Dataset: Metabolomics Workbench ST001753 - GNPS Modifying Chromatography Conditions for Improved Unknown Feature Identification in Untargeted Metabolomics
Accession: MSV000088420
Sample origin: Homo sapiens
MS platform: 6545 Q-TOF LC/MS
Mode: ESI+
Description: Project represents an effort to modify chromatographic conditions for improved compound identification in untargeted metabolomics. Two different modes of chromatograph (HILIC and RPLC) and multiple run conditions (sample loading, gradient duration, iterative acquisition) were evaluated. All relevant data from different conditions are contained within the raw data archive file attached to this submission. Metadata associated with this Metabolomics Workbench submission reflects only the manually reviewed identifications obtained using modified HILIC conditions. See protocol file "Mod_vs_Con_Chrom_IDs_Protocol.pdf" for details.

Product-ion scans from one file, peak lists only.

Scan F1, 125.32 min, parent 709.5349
46.0659 (13), 341.2112 (7), 370.8571 (16), 427.1271 (6), 483.2611 (5), 505.7946 (8), 552.3300 (18), 552.3938 (2), 659.7086 (9), 677.4088 (8), 678.4489 (6), 709.5417 (100)

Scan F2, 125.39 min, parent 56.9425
55.9348 (100), 56.0492 (17), 56.9421 (47), 57.0445 (9)

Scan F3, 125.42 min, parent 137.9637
55.0550 (100), 69.0323 (28), 72.0824 (41), 120.0819 (33)

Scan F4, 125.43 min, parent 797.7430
57.0700 (2), 81.0692 (2), 85.1010 (3), 95.0856 (2), 211.2038 (3), 239.2343 (2), 496.4388 (4), 523.4692 (46), 524.4731 (100), 525.4764 (7), 551.5021 (19), 552.5049 (50), 553.5080 (2), 797.7399 (8)

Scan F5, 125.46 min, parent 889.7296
74.0971 (3), 110.0584 (3), 110.0775 (3), 226.9422 (4), 227.2484 (2), 532.1968 (2), 563.5023 (2), 579.5521 (5), 590.4788 (2), 603.5371 (2), 611.4971 (4), 615.4982 (2), 619.4669 (2), 889.7199 (100)

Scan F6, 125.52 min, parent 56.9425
55.9347 (100), 56.9418 (58), 57.0523 (4)

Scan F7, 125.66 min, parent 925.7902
46.0659 (100), 71.0590 (5), 72.0802 (7), 227.1212 (5), 341.2935 (9), 414.8639 (6), 449.3925 (5), 601.5153 (5), 604.5167 (8), 628.5280 (4), 645.5347 (4), 837.4974 (4), 889.5656 (4), 925.7813 (27)

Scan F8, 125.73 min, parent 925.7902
44.0501 (6), 46.0658 (100), 47.0687 (10), 71.0622 (4), 72.0814 (26), 313.2126 (5), 477.3975 (4), 508.4406 (4), 601.5098 (6), 612.5365 (4), 627.5224 (5), 789.5278 (6), 908.7567 (6), 925.7802 (17)

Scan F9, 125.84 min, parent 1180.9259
142.0261 (4), 147.1072 (2), 165.0889 (2), 294.3100 (2), 326.3058 (2), 361.2717 (21), 362.2660 (2), 392.2905 (18), 484.2790 (7), 570.3910 (8), 611.5367 (10), 752.5566 (100), 753.5629 (15), 1180.9194 (62)

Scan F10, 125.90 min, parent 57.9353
42.0344 (23), 43.0413 (3), 55.9336 (7), 56.0493 (7), 57.9353 (100)

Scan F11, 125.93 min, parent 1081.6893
90.9760 (8), 158.9622 (19), 184.0722 (1), 226.8982 (2), 226.9505 (100), 227.9498 (3), 801.6775 (1), 802.3140 (3), 867.7737 (1), 877.7271 (11), 878.7133 (2), 923.8432 (2)

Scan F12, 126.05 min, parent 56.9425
55.9349 (100), 55.9626 (1), 56.9426 (15), 56.9650 (8)

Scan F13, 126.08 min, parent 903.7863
46.0656 (100), 47.0622 (6), 47.0687 (7), 74.0943 (4), 100.1084 (2), 241.2279 (2), 563.7737 (1), 598.5002 (1), 603.5160 (1), 604.5297 (1), 625.5143 (4), 630.4738 (2), 647.4883 (4), 838.9427 (1)

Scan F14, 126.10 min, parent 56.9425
42.0329 (7), 54.0360 (8), 56.9409 (100)

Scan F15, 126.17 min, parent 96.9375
43.0188 (42), 55.9451 (100), 55.9726 (4), 56.0498 (55), 69.0705 (40)

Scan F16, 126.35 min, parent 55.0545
53.9395 (23), 54.9374 (100)

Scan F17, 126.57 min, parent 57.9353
42.0350 (8), 42.6915 (1), 43.0425 (13), 57.9353 (100)

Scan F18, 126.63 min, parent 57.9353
42.0346 (11), 43.0413 (10), 57.9352 (100)

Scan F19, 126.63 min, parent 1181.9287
109.1003 (9), 126.1329 (12), 142.0241 (12), 361.2724 (13), 362.2737 (18), 392.2926 (24), 484.2749 (11), 484.2949 (10), 571.3948 (9), 611.5350 (14), 752.5593 (77), 753.5599 (100), 754.5754 (11), 1181.9281 (96)

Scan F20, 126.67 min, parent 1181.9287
161.1303 (6), 361.2693 (18), 392.2923 (28), 484.2819 (14), 569.3857 (8), 570.3941 (7), 571.3886 (10), 611.5346 (20), 612.5419 (11), 752.5564 (55), 753.5602 (77), 913.6470 (7), 1080.8969 (7), 1181.9218 (100)

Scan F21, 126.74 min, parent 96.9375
41.0396 (19), 55.0533 (36), 55.9450 (30), 64.9798 (12), 67.0543 (100), 67.0914 (4), 68.9822 (90), 77.0399 (50)

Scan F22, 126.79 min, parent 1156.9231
88.1096 (4), 165.0888 (4), 337.2731 (39), 340.2937 (4), 392.2919 (23), 460.2778 (3), 466.4027 (8), 570.3876 (5), 587.5305 (5), 728.5587 (100), 729.5558 (16), 918.8264 (8), 952.6514 (3), 1156.9253 (59)

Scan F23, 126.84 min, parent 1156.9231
44.0498 (12), 69.0707 (8), 337.2722 (27), 392.2913 (25), 460.2854 (9), 570.3954 (6), 587.5314 (20), 728.5584 (100), 729.5563 (15), 878.7223 (5), 942.7643 (5), 943.7239 (7), 1020.7723 (5), 1156.9186 (79)

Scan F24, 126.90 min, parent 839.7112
57.0698 (6), 107.0862 (5), 317.2130 (2), 339.2918 (3), 400.2426 (4), 404.9246 (3), 526.9799 (6), 557.4583 (4), 575.4908 (4), 654.5478 (5), 655.5469 (4), 781.5505 (2), 816.4745 (5), 839.7035 (100)

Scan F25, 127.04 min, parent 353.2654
41.0395 (50), 43.0558 (64), 57.0695 (100), 64.9767 (52), 73.0379 (42), 80.9520 (25), 90.9737 (29), 111.1176 (50), 111.9680 (47), 164.1055 (29), 216.8848 (71), 303.1528 (45), 308.2592 (41), 353.2706 (63)

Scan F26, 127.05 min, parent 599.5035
55.0555 (8), 57.0690 (5), 79.0504 (7), 90.9630 (12), 109.1025 (8), 131.0876 (9), 151.1448 (8), 223.1883 (11), 244.2127 (9), 247.1617 (10), 265.2580 (6), 341.2197 (13), 543.4753 (10), 599.5066 (100)

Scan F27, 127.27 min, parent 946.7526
189.1565 (5), 203.1790 (4), 267.2111 (9), 287.2321 (6), 288.2399 (4), 289.1953 (6), 311.2350 (5), 339.2871 (9), 452.4857 (6), 601.5209 (22), 625.5159 (21), 647.4994 (9), 878.7294 (100), 879.7371 (11)

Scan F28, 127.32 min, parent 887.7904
46.0662 (16), 283.0214 (6), 362.9244 (4), 424.3202 (4), 548.8615 (3), 600.7701 (4), 613.4921 (4), 627.5320 (7), 628.5375 (9), 733.5607 (4), 751.6993 (3), 799.4163 (5), 854.0022 (6), 887.7850 (100)

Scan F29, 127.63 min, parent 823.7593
71.0866 (4), 135.1162 (3), 523.4690 (35), 524.4743 (72), 525.4796 (5), 549.4853 (48), 550.4893 (100), 551.4989 (9), 552.5025 (10), 577.5175 (36), 578.5229 (60), 579.5216 (5), 806.7322 (3), 823.7591 (18)

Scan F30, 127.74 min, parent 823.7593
57.0695 (2), 67.0544 (3), 71.0861 (3), 523.4693 (39), 524.4733 (71), 525.4809 (4), 549.4879 (37), 550.4901 (100), 551.4973 (13), 552.5072 (8), 577.5167 (24), 578.5207 (63), 579.5274 (5), 823.7546 (23)

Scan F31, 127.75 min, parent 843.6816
85.1000 (3), 184.0684 (2), 226.9518 (2), 389.3382 (2), 430.9048 (1), 561.4885 (4), 563.4946 (1), 594.7457 (1), 664.6199 (4), 675.7881 (3), 715.7053 (1), 775.7027 (1), 839.8930 (1), 843.6798 (100)

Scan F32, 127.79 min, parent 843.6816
64.9752 (5), 118.1198 (2), 226.9518 (3), 414.1504 (2), 430.9067 (5), 561.8890 (2), 593.6691 (1), 672.9383 (3), 715.6631 (1), 739.3599 (2), 795.6453 (2), 803.0075 (5), 810.0804 (2), 843.6827 (100)

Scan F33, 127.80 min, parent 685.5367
46.0663 (18), 64.9775 (21), 73.0490 (25), 200.9476 (13), 221.0817 (7), 222.9742 (13), 281.0526 (15), 369.3551 (20), 377.2408 (18), 414.8692 (10), 429.0877 (29), 462.9910 (17), 622.3149 (10), 685.5419 (100)

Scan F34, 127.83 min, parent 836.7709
46.0648 (53), 158.9659 (15), 184.0721 (33), 428.9645 (29), 449.2571 (10), 496.8184 (18), 524.2283 (12), 538.4899 (17), 563.4924 (23), 632.9391 (12), 778.5988 (9), 787.9222 (8), 792.4700 (22), 836.7667 (100)

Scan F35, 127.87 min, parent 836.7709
90.9754 (9), 146.9790 (11), 226.9446 (16), 313.2690 (14), 340.2872 (14), 353.1138 (10), 466.2194 (11), 496.8569 (16), 535.7695 (11), 549.4757 (9), 564.4862 (12), 564.5190 (11), 579.5114 (11), 836.7665 (100)

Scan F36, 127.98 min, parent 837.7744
184.0730 (30), 226.9486 (21), 362.9252 (26), 430.9096 (20), 459.6871 (22), 498.8988 (31), 566.8772 (17), 652.5244 (15), 667.6583 (18), 684.4727 (20), 700.9348 (20), 702.8006 (20), 739.6177 (20), 837.7723 (100)

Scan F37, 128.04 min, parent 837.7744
362.9358 (7), 430.9119 (6), 498.8939 (7), 537.4671 (18), 566.8826 (8), 580.5201 (9), 587.8093 (8), 654.4786 (8), 701.8944 (10), 727.7141 (6), 779.6027 (12), 806.5432 (9), 830.8506 (8), 837.7647 (100)

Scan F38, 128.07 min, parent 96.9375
43.0544 (100), 46.9874 (57), 51.0231 (35)

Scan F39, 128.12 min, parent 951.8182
46.0656 (100), 47.0696 (14), 74.0954 (1), 221.1804 (1), 341.2942 (2), 797.9545 (2)

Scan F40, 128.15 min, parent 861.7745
83.0861 (14), 561.4847 (29), 562.4907 (100), 563.4986 (38), 564.5045 (86), 565.5106 (19), 575.5051 (21), 576.5026 (37), 588.5032 (39), 589.5114 (12), 590.5243 (24), 601.5159 (21), 602.5190 (67), 861.7715 (66)

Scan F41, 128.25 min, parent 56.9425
55.9355 (100), 56.0495 (14), 56.1863 (3), 56.9421 (31)

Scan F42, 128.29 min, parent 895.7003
40.9622 (4), 90.0908 (6), 90.9770 (2), 91.0881 (2), 269.2216 (3), 313.2746 (2), 444.8538 (2), 545.4548 (2), 623.5074 (2), 625.0716 (2), 827.7076 (100), 828.7118 (16), 879.7391 (3), 895.7023 (18)

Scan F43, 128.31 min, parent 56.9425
55.9348 (100), 56.0484 (6), 56.0612 (2), 56.9422 (19), 56.9631 (1)

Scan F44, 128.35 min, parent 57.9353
42.0347 (16), 42.5054 (1), 43.0420 (10), 56.0485 (5), 57.9351 (100)

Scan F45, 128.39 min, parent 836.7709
58.0737 (5), 184.0746 (3), 193.1216 (8), 406.3224 (2), 488.6580 (2), 523.4661 (5), 549.4746 (1), 550.8354 (8), 576.5033 (2), 577.5219 (2), 593.5443 (3), 651.5302 (5), 722.7205 (3), 836.7672 (100)

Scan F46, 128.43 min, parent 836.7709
184.0722 (17), 230.1947 (7), 262.9176 (10), 306.0831 (3), 430.8352 (3), 523.4722 (5), 548.1414 (7), 576.5091 (9), 577.5035 (3), 768.5595 (2), 773.0266 (6), 802.5057 (5), 804.9873 (8), 836.7668 (100)

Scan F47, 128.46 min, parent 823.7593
521.4545 (3), 522.4556 (3), 523.4698 (35), 524.4738 (67), 525.4765 (5), 549.4854 (45), 550.4897 (100), 551.4984 (17), 552.5047 (18), 577.5169 (20), 578.5206 (49), 579.5240 (4), 606.5529 (2), 823.7553 (24)

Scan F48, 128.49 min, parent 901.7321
46.0655 (66), 67.0541 (2), 81.0689 (2), 155.0849 (2), 551.5048 (2), 552.5006 (2), 557.2471 (2), 600.5062 (2), 601.5050 (4), 602.5156 (8), 603.5196 (7), 604.5261 (5), 884.7615 (4), 901.7233 (100)

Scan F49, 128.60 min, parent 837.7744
69.0708 (13), 158.9610 (21), 185.0502 (14), 276.8988 (11), 461.0706 (11), 523.4583 (6), 524.4151 (7), 549.4650 (7), 577.5052 (8), 625.7198 (8), 711.8790 (9), 778.6043 (6), 832.2125 (7), 837.7672 (100)

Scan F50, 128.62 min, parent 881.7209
133.1016 (90), 151.1526 (79), 263.2319 (99), 373.3464 (81), 395.8415 (45), 414.8569 (100), 525.4410 (52), 562.4845 (45), 577.4952 (42), 598.9948 (53), 599.5052 (83), 599.9479 (42), 601.5138 (48), 641.7225 (91)

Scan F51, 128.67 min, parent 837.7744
150.0896 (14), 184.0694 (21), 185.0731 (20), 226.9502 (25), 387.2832 (17), 430.9123 (19), 498.8981 (31), 558.7556 (10), 565.5227 (11), 594.5565 (9), 634.8707 (16), 637.6700 (13), 702.8535 (20), 837.7651 (100)

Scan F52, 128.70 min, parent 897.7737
109.1013 (4), 245.2262 (3), 261.2175 (3), 263.2345 (9), 337.2703 (3), 551.5017 (6), 552.5036 (11), 599.5020 (72), 601.5174 (100), 603.5307 (5), 624.5040 (5), 863.7453 (2), 881.7545 (27), 897.7661 (7)

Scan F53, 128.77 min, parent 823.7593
95.0856 (4), 521.4554 (6), 522.4598 (11), 523.4709 (45), 524.4741 (74), 525.4759 (5), 549.4864 (54), 550.4895 (100), 551.4991 (18), 552.5054 (19), 577.5186 (19), 578.5211 (51), 606.5513 (8), 823.7556 (26)

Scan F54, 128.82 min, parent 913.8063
60.0808 (13), 262.2531 (15), 264.2744 (5), 265.2653 (6), 394.8823 (5), 615.6163 (9), 664.7917 (4), 682.8073 (4), 685.4368 (5), 692.8004 (4), 709.8127 (7), 878.5120 (5), 895.8620 (32), 913.8002 (100)

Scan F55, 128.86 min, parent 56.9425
55.9347 (100), 55.9649 (1), 56.0490 (41), 56.9419 (80)

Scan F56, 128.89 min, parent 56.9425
54.9369 (11), 56.9420 (100)

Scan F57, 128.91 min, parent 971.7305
74.0957 (3), 88.1137 (1), 90.0904 (18), 128.1444 (1), 226.9457 (1), 601.5267 (1), 625.5234 (3), 699.5358 (3), 871.6404 (2), 903.7392 (100), 904.1009 (1), 904.7408 (24), 906.9016 (1), 918.1402 (1)

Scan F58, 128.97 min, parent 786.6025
59.0725 (8), 60.0815 (11), 71.0865 (3), 86.0959 (9), 184.0714 (100), 378.9191 (6), 446.8968 (3), 524.3732 (3), 582.8667 (3), 645.6214 (5), 708.7266 (4), 718.8872 (5), 755.3083 (4), 786.5995 (65)

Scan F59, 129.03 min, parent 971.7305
89.0530 (4), 90.0910 (12), 165.0871 (2), 185.1337 (2), 226.9490 (2), 387.2891 (2), 531.7877 (1), 568.8448 (1), 601.5154 (1), 621.4650 (1), 870.7535 (3), 903.7382 (100), 903.8504 (2), 904.7468 (19)

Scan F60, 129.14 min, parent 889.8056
46.0659 (100), 47.0697 (17), 337.9292 (3), 550.8541 (5), 601.5170 (3), 617.4948 (10), 629.5502 (4), 662.0881 (7), 725.5480 (4), 754.5203 (4), 821.6517 (6), 822.1879 (5), 871.8527 (4), 889.7979 (10)
